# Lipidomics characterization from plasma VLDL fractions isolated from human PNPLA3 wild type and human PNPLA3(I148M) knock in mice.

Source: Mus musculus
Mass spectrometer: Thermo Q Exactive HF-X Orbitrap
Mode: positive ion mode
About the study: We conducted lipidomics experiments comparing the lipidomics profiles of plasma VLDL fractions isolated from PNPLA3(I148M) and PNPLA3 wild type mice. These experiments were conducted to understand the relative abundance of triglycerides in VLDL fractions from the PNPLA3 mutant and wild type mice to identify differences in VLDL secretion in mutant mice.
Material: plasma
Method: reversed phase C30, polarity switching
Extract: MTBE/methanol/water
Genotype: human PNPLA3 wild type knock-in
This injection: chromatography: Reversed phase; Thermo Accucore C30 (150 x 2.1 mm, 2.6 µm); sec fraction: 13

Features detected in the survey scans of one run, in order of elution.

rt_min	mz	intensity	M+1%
22.85	859.7613	1.5e5	-
22.85	325.2596	1.2e5	-
22.87	1072.0621	1.8e5	-
22.87	547.2889	1.7e5	-
22.87	365.1551	1.4e5	-
22.87	242.1247	1.2e5	-
22.88	413.2661	4.4e5	-
22.88	320.2558	2.0e5	-
22.88	304.1209	1.7e5	-
22.88	210.0850	1.7e5	-
22.88	213.1710	1.5e5	-
22.88	739.7037	1.5e5	-
22.88	313.1981	1.3e5	-
22.90	765.7198	2.0e5	-
22.90	251.1253	1.6e5	-
22.90	335.2188	1.5e5	-
22.90	457.2772	1.5e5	-
22.90	341.1934	1.4e5	-
22.90	329.1567	1.3e5	-
22.91	360.3236	2.1e5	-
22.91	343.2241	1.7e5	-
22.91	908.9736	1.4e5	-
22.93	477.4782	1.5e5	-
22.94	934.8800	4.1e5	62
22.94	565.5375	1.5e5	-
22.94	281.2334	1.3e5	-
22.96	1022.1028	2.4e5	-
22.96	235.1174	1.7e5	-
22.97	1182.1838	1.9e5	109
22.97	339.1774	1.7e5	-
22.97	990.8658	1.5e5	-
22.97	211.1441	1.4e5	-
22.97	216.1457	1.4e5	-
22.99	309.1535	1.7e5	-
22.99	518.2598	1.7e5	-
22.99	243.1566	1.6e5	-
22.99	293.1723	1.4e5	-
22.99	216.1595	1.4e5	-
22.99	577.5699	1.3e5	-
23.00	294.1551	2.2e5	-
23.00	757.7913	1.4e5	-
23.02	668.6179	2.2e5	-
23.03	546.2854	4.1e5	-
23.03	249.1562	1.9e5	-
23.03	775.6947	1.9e5	-
23.03	255.2178	1.8e5	-
23.03	372.2802	1.7e5	-
23.03	293.2087	1.5e5	-
23.03	686.4394	1.5e5	-
23.03	409.3716	1.4e5	-
23.03	252.1453	1.3e5	-
23.05	785.6884	3.5e5	-
23.05	220.1058	1.8e5	-
23.05	295.1513	1.6e5	-
23.05	217.1198	1.5e5	-
23.06	908.8648	4.3e5	56
23.06	440.3139	1.6e5	-
23.06	313.1983	1.6e5	-
23.06	249.1329	1.5e5	-
23.06	240.1530	1.1e5	-
23.08	752.5213	2.6e5	-
23.08	301.1262	2.0e5	-
23.08	960.8955	1.7e5	-
23.08	381.3405	1.6e5	-
23.09	406.3290	4.6e5	-
23.09	350.2663	4.1e5	-
23.09	918.8854	2.8e5	68
23.09	309.2033	2.3e5	-
23.09	257.0704	1.7e5	-
23.09	264.1810	1.7e5	-
23.09	252.1810	1.6e5	-
23.09	293.1968	1.6e5	-
23.09	339.1774	1.5e5	-
23.09	329.1567	1.5e5	-
23.09	229.1047	1.4e5	-
23.09	729.7596	1.2e5	-
23.11	245.1360	2.0e5	-
23.11	1071.9396	1.8e5	-
23.11	791.6893	1.7e5	-
23.11	453.3980	1.6e5	-
23.11	859.7624	1.4e5	-
23.12	769.6908	2.2e5	-
23.14	240.1453	1.5e5	-
23.14	421.3644	1.4e5	-
23.15	276.1567	1.5e5	-
23.15	1100.0937	1.4e5	-
23.15	325.2597	1.4e5	-
23.17	469.3933	1.9e5	-
23.18	937.0051	2.6e5	-
23.18	255.1449	1.9e5	-
23.18	224.1499	1.7e5	-
23.18	277.2020	1.4e5	-
23.19	207.1492	1.8e5	-
23.19	944.9008	1.7e5	-
23.19	477.4782	1.5e5	-
23.19	393.2973	1.3e5	-
23.21	265.0907	4.0e5	-
23.21	230.1750	1.4e5	-
23.22	246.1202	2.1e5	-
23.22	420.3316	1.4e5	-
23.24	444.3237	2.2e5	-
23.24	251.1253	1.8e5	-
23.25	1007.8642	4.2e5	-
23.25	965.0369	3.0e5	-
23.25	212.1587	2.1e5	-
23.25	235.1301	2.0e5	-
23.25	1072.0615	1.8e5	-
23.25	258.1561	1.7e5	-
23.25	407.3345	1.5e5	-
23.25	222.1712	1.4e5	-
23.27	425.2871	1.8e5	-
23.27	475.3934	1.6e5	-
23.27	286.1341	1.5e5	-
23.28	210.0850	2.0e5	-
23.28	339.2501	1.2e5	-
23.30	232.1654	1.6e5	-
23.30	496.3847	1.5e5	-
23.30	305.1575	1.3e5	-
23.31	866.8541	2.8e5	62
23.31	270.1424	2.1e5	-
23.31	321.2643	1.5e5	-
23.31	735.6381	1.4e5	-
23.33	271.1764	1.7e5	-
23.33	329.1568	1.4e5	-
23.34	378.3210	1.9e5	-
23.34	277.2020	1.8e5	-
23.34	419.3150	1.7e5	-
23.34	829.7984	1.4e5	-
23.34	252.1084	1.3e5	-
23.36	1155.1556	1.9e5	-
23.37	311.2557	2.2e5	-
23.37	240.1454	2.0e5	-
23.37	216.1595	1.8e5	-
23.37	259.1518	1.7e5	-
23.37	686.4393	1.7e5	-
23.37	739.7040	1.7e5	-
23.37	267.1434	1.5e5	-
23.39	420.3319	1.4e5	-
23.40	814.7150	2.5e5	-
23.40	769.6923	2.1e5	-
23.40	571.4612	1.9e5	-
23.40	281.1721	1.8e5	-
23.40	243.0194	1.4e5	-
23.41	437.1934	3.0e5	-
23.41	224.1498	2.0e5	-
23.41	730.6583	1.9e5	-
23.41	263.1866	1.7e5	-
23.41	243.1705	1.5e5	-
23.41	211.0965	1.5e5	-
23.41	537.5065	1.5e5	-
23.41	335.2187	1.4e5	-
23.41	352.2456	1.2e5	-
23.43	573.9004	3.3e5	-
23.43	266.1727	3.2e5	-
23.43	297.1670	2.0e5	-
23.43	1072.0631	1.9e5	-
23.43	990.8658	1.7e5	-
23.43	209.1648	1.7e5	-
23.44	310.1122	1.6e5	-
23.44	364.3052	1.5e5	-
23.46	1043.0296	3.1e5	-
23.46	212.1757	2.0e5	-
23.46	255.2178	1.9e5	-
23.46	254.1609	1.8e5	-
23.46	235.1915	1.7e5	-
23.46	1071.9412	1.4e5	-
23.47	584.4737	1.4e5	-
23.47	371.1024	1.3e5	-
23.49	791.6895	1.8e5	-
23.50	295.2127	2.4e5	-
23.50	440.3138	1.9e5	-
23.50	408.3323	1.8e5	-
23.50	214.2165	1.8e5	-
23.50	729.7601	1.4e5	-
23.50	329.2448	1.2e5	-
23.52	304.1210	1.9e5	-
23.52	221.1758	1.9e5	-
23.52	321.2642	1.8e5	-
23.52	365.1922	1.8e5	-
23.52	222.1713	1.4e5	-
23.52	701.5827	1.2e5	-
23.53	276.1067	4.3e5	-
23.53	381.3402	1.7e5	-
23.53	222.1348	1.7e5	-
23.53	669.6279	1.6e5	-
23.53	322.2721	1.4e5	-
23.53	522.5083	1.3e5	-
23.55	390.2979	2.9e5	-
23.55	430.3641	2.1e5	-
23.55	268.1397	1.9e5	-
23.55	271.1763	1.8e5	-
23.55	229.1048	1.7e5	-
23.55	240.1531	1.6e5	-
23.55	335.9781	1.6e5	-
23.55	947.9153	1.5e5	-
23.55	273.1312	1.4e5	-
23.56	483.2720	2.1e5	-
23.56	518.2599	2.0e5	-
23.56	224.1500	1.8e5	-
23.56	453.3981	1.8e5	-
23.56	332.1488	1.6e5	-
23.56	211.1440	1.5e5	-
23.58	287.1466	2.6e5	-
23.58	204.1595	2.1e5	-
23.58	524.3673	1.8e5	-
23.59	249.1329	1.5e5	-
23.61	305.1571	1.7e5	-
23.61	293.1969	1.6e5	-
23.61	217.1197	1.6e5	-
23.61	320.1465	1.2e5	-
23.62	293.2085	2.0e5	-
23.62	204.1240	1.7e5	-
23.62	1182.1841	1.6e5	-
23.62	214.1801	1.6e5	-
23.62	384.3471	1.5e5	-
23.62	444.1862	1.5e5	-
23.62	242.1248	1.5e5	-
23.64	757.6928	1.7e5	-
23.64	739.7039	1.5e5	-
23.64	908.9740	1.5e5	-
23.64	1128.1256	1.4e5	-
23.65	766.7172	3.2e5	-
23.65	341.1568	1.9e5	-
23.65	270.1559	1.6e5	-
23.65	577.5700	1.6e5	-
23.65	228.1456	1.6e5	-
23.65	267.1433	1.4e5	-
23.65	281.2335	1.4e5	-
23.65	494.4774	1.4e5	-
23.66	787.6879	2.8e5	-
23.66	257.1359	2.1e5	-
23.66	638.6275	2.0e5	-
23.66	452.3581	1.6e5	-
23.66	466.3763	1.6e5	-
23.66	264.1810	1.6e5	-
23.66	229.1047	1.5e5	-
23.66	216.1594	1.4e5	-
23.66	282.1919	1.3e5	-
23.68	1072.0631	2.0e5	-
23.68	740.7013	2.0e5	-
23.68	246.1202	1.8e5	-
23.68	453.3980	1.4e5	-
23.70	769.6931	2.0e5	-
23.70	251.1252	1.8e5	-
23.70	407.3343	1.5e5	-
23.71	360.3236	2.2e5	-
23.71	920.9010	2.0e5	-
23.73	279.1063	4.1e5	-
23.73	830.7099	2.0e5	-
23.73	224.1498	1.8e5	-
23.73	338.2174	1.7e5	-
23.74	744.6745	2.1e5	-
23.74	335.2187	1.6e5	-
23.75	669.6283	1.6e5	-
23.75	252.1451	1.6e5	-
23.77	325.1983	2.3e5	-
23.77	419.3151	1.7e5	-
23.77	211.1441	1.3e5	-
23.78	299.1096	4.4e5	-
23.78	263.0815	2.0e5	-
23.78	689.6433	1.2e5	-
23.80	233.0784	3.7e5	-
23.80	1154.1530	2.9e5	-
23.80	261.1961	1.8e5	-
23.80	381.3404	1.6e5	-
23.80	341.1935	1.5e5	-
23.80	729.7593	1.3e5	-
23.81	406.2930	2.3e5	-
23.81	258.1561	1.9e5	-
23.81	469.3932	1.9e5	-
23.81	1078.1656	1.5e5	-
23.81	735.6380	1.5e5	-
23.81	252.1085	1.5e5	-
23.81	414.2698	1.5e5	-
23.81	357.1517	1.4e5	-
23.81	375.3066	1.3e5	-
23.83	212.1758	2.2e5	-
23.83	267.1434	1.9e5	-
23.83	218.1081	1.8e5	-
23.83	252.1811	1.5e5	-
23.83	723.5229	1.4e5	-
23.83	219.1239	1.2e5	-
23.84	1100.0940	1.9e5	-
23.84	322.2718	1.4e5	-
23.86	269.0646	4.0e5	-
23.86	477.4784	1.9e5	-
23.86	329.1570	1.6e5	-
23.87	407.3346	1.6e5	-
23.87	293.1721	1.5e5	-
23.87	295.1513	1.5e5	-
23.87	281.1720	1.4e5	-
23.87	739.7034	1.4e5	-
23.87	420.3319	1.3e5	-
23.87	250.1296	1.2e5	-
23.89	453.3254	1.6e5	-
23.89	242.1246	1.5e5	-
23.89	233.1010	1.4e5	-
23.90	547.2889	2.1e5	-
23.91	258.1561	1.6e5	-
23.93	210.0985	1.9e5	-
23.93	294.1552	1.8e5	-
23.93	282.1919	1.6e5	-
23.93	1071.9392	1.5e5	-
23.93	332.1490	1.4e5	-
23.94	214.1801	1.7e5	-
23.94	714.6591	1.4e5	-
23.96	769.6923	1.7e5	-
23.96	278.2689	1.6e5	-
23.96	339.2139	1.2e5	-
23.97	262.0503	2.8e5	-
23.97	740.5778	2.5e5	-
23.97	815.7169	1.6e5	-
23.97	361.2331	1.5e5	-
23.97	908.9738	1.4e5	-
23.97	752.6364	1.4e5	-
23.99	331.1124	4.4e5	-
23.99	219.1450	3.0e5	-
23.99	215.1754	2.4e5	-
23.99	246.1202	2.1e5	-
23.99	1077.1615	1.9e5	-
23.99	1182.1847	1.6e5	-
23.99	969.8882	1.6e5	-
23.99	537.5057	1.4e5	-
24.00	524.3674	2.1e5	-
24.00	214.2165	2.1e5	-
24.00	255.2178	1.7e5	-
24.02	743.6777	2.4e5	-
24.02	225.2073	2.0e5	-
24.02	509.4749	1.8e5	-
24.02	689.6439	1.7e5	-
24.02	757.6933	1.7e5	-
24.02	335.2188	1.6e5	-
24.02	283.0701	1.6e5	-
24.02	257.1143	1.6e5	-
24.02	211.1440	1.4e5	-
24.03	1049.1311	3.5e5	-
24.05	994.0717	2.6e5	-
24.05	301.1262	2.0e5	-
24.05	875.7558	1.9e5	-
24.05	235.1176	1.8e5	-
24.05	496.3848	1.7e5	-
24.05	384.3472	1.7e5	-
24.05	293.1721	1.6e5	-
24.05	1078.1652	1.4e5	-
24.05	329.2448	1.2e5	-
24.06	365.1921	1.8e5	-
24.06	213.1710	1.8e5	-
24.06	686.4392	1.6e5	-
24.06	332.1487	1.4e5	-
24.07	279.1439	2.4e5	-
24.07	419.3151	2.0e5	-
24.07	341.1569	1.9e5	-
24.07	254.1610	1.7e5	-
24.07	1100.0947	1.5e5	-
24.07	281.1722	1.2e5	-
24.09	283.0802	3.9e5	-
24.09	571.4619	1.7e5	-
24.09	263.1866	1.4e5	-
24.10	341.1934	1.8e5	-
24.10	304.1212	1.7e5	-
24.10	249.1331	1.7e5	-
24.10	293.2085	1.6e5	-
24.10	281.2336	1.5e5	-
24.10	312.2021	1.5e5	-
24.10	859.7617	1.4e5	-
24.10	216.1457	1.4e5	-
24.12	343.2456	1.9e5	-
24.12	249.0959	1.6e5	-
24.12	339.2139	1.5e5	-
24.12	499.4041	1.4e5	-
24.13	659.6041	2.8e5	-
24.13	273.1311	1.1e5	-
24.15	551.2407	3.7e5	-
24.15	275.1467	2.0e5	-
24.15	420.3319	1.7e5	-
24.15	549.4817	1.4e5	-
24.15	224.1587	1.1e5	-
24.16	313.9961	2.1e5	-
24.16	453.3981	1.6e5	-
24.18	241.1162	1.8e5	-
24.18	475.3933	1.5e5	-
24.18	1072.9427	1.3e5	-
24.18	392.2880	1.2e5	-
24.19	266.1475	2.1e5	-
24.19	638.6278	1.8e5	-
24.21	1021.1008	3.1e5	-
24.21	533.5410	2.0e5	-
24.21	220.1057	1.6e5	-
24.21	561.5726	1.4e5	-
24.21	267.1434	1.2e5	-
24.22	798.7207	1.8e5	-
24.22	440.3138	1.7e5	-
24.24	323.1825	1.8e5	-
24.24	452.3582	1.8e5	-
24.24	364.3053	1.6e5	-
24.24	354.2850	1.4e5	-
24.24	273.1918	1.4e5	-
24.25	1155.1554	2.2e5	-
24.25	293.1970	1.7e5	-
24.25	252.1812	1.7e5	-
